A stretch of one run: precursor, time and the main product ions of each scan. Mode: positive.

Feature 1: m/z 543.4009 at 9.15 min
543.4009 999
187.0384 125
200.9577 42
441.3377 34
257.2670 32
188.0531 32
135.0017 31
467.3432 31
525.4070 30
166.0808 29

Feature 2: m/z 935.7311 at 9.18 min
847.6370 999
935.7277 569
848.6437 565
917.7169 334
335.2150 277
918.7282 195
653.4697 155
849.6595 140
623.5082 124
655.4865 106

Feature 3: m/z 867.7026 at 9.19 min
867.7013 999
865.6938 248
321.2394 177
864.6856 167
587.4581 128
613.4869 115
639.4918 100
588.4474 96
263.2279 88
277.2185 87

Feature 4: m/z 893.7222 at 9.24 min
893.7210 999
891.6693 285
639.4824 97
613.4909 82
321.2353 82
890.6706 78
319.2238 74
889.6659 70
891.5779 57
123.1179 57

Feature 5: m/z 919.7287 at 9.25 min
919.7352 999
917.7120 820
917.6147 225
637.4726 219
319.2250 166
916.7102 150
915.7080 148
639.4891 147
323.2491 117
915.6263 112

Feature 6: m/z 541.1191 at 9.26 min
541.1195 999
301.0550 7

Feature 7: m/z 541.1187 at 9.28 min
541.1180 999

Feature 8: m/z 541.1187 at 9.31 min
541.1187 999

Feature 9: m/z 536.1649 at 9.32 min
299.0608 999
167.0534 467
300.0626 302
301.0597 218
359.0223 160
415.0341 151
344.9746 143
239.0963 141
345.9750 116
281.0536 112

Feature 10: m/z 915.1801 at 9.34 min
915.1808 999
911.7373 259
912.7397 215
226.9495 182
911.6932 174
158.9620 153
637.4509 107
335.2135 90
911.5846 84
311.1609 78

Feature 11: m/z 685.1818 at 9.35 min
685.1812 999
216.9247 53
226.9541 50
683.5472 45
683.1371 36
158.9583 30
401.2447 30
501.0617 25
429.3858 22
355.0748 22

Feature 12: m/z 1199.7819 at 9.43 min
1199.7733 999
725.5567 381
725.4988 183
226.9480 162
1197.7557 143
352.8991 101
726.5721 93
743.5678 77
666.4622 74
1196.7588 58

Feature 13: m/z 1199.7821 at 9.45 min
1199.7739 999
725.5384 73
226.9527 42
1197.7758 39
726.5765 25
666.4604 19
1197.3339 15
498.9168 15
219.1720 15
731.8451 13

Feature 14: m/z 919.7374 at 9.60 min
919.7405 999
917.7286 150
917.6553 146
917.1982 135
639.4987 134
226.9508 114
200.9563 102
321.2352 96
666.4873 79
158.9614 76

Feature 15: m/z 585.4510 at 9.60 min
585.4479 999
529.3788 77
226.9521 63
333.1389 55
135.0060 54
176.9973 44
527.4616 38
164.9201 36
156.0797 34
175.9352 34

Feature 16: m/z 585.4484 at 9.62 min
585.4482 999
529.3812 111
471.3340 62
226.9579 62
158.9651 54
500.3569 51
252.8620 43

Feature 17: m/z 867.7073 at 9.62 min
867.7100 999
226.9513 309
865.6947 152
865.6469 147
319.2256 137
587.4528 131
743.5576 127
585.4523 119
362.9211 113
158.9666 98

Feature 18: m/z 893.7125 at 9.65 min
893.7120 999
226.9518 400
891.7145 242
613.4849 164
319.2279 132
725.5831 117
891.6383 99
420.8696 92
613.4462 89
321.2530 77

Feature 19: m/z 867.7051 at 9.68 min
867.7034 999
226.9471 404
319.2185 221
611.4673 129
158.9690 125
865.6741 125
685.4999 112
725.5511 108
615.4761 102
587.4456 90

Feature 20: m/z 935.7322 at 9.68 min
932.2236 999
933.2202 733
931.2286 478
934.2237 397
867.7078 158
935.7250 139
933.1000 122
226.9520 116
847.6416 114
867.6415 77

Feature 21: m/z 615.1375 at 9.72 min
615.1370 999
357.0658 49
239.0937 27
301.0582 24
355.0681 23
356.0669 20
299.0614 19
167.0553 18
358.0638 16
241.0893 16

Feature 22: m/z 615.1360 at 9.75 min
615.1363 999
357.0641 38
239.0958 26
355.0675 19
301.0577 18
167.0557 18
241.0911 18
287.0096 17
356.0702 16
358.0670 15

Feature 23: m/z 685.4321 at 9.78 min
685.4321 999

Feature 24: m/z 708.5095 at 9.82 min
495.2667 999
551.3260 923
607.3925 820
184.0725 411
552.3364 393
663.4540 366
608.3975 355
496.2643 292
664.4619 216
185.0741 180

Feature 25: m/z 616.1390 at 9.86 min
616.1370 999
357.0607 76
287.0054 56
299.0631 50
301.0593 47
239.0921 44
240.0894 44
358.0650 41
241.0891 40
285.0112 32

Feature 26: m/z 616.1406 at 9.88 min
616.1396 999
241.0916 70
357.0571 67
358.0645 62
287.0070 50
239.0926 45
240.0945 43
300.0684 39
299.0536 36
306.0277 35

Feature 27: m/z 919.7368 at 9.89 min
919.7347 999
917.6998 177
639.5078 168
637.4912 137
226.9483 119
666.4616 79
666.5064 75
319.2213 74
257.1394 66
598.4967 64

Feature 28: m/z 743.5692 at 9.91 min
560.5007 999
200.9547 376
561.4982 347
684.4843 288
685.5061 199
336.9216 160
685.4691 147
558.4602 141
558.4976 127
559.4626 115

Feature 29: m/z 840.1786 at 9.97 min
226.9503 999
840.1785 545
362.9234 226
837.6459 215
265.1796 171
838.6706 171
430.9125 168
265.1604 148
158.9652 145
200.9512 133

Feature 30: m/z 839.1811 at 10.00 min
839.1776 999
226.9526 486
362.9238 119
430.9125 102
837.6581 81
158.9676 59
583.4481 50
200.9563 47
356.0665 36
357.0477 36

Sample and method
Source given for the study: animalia
Instrument: maXis
Preparation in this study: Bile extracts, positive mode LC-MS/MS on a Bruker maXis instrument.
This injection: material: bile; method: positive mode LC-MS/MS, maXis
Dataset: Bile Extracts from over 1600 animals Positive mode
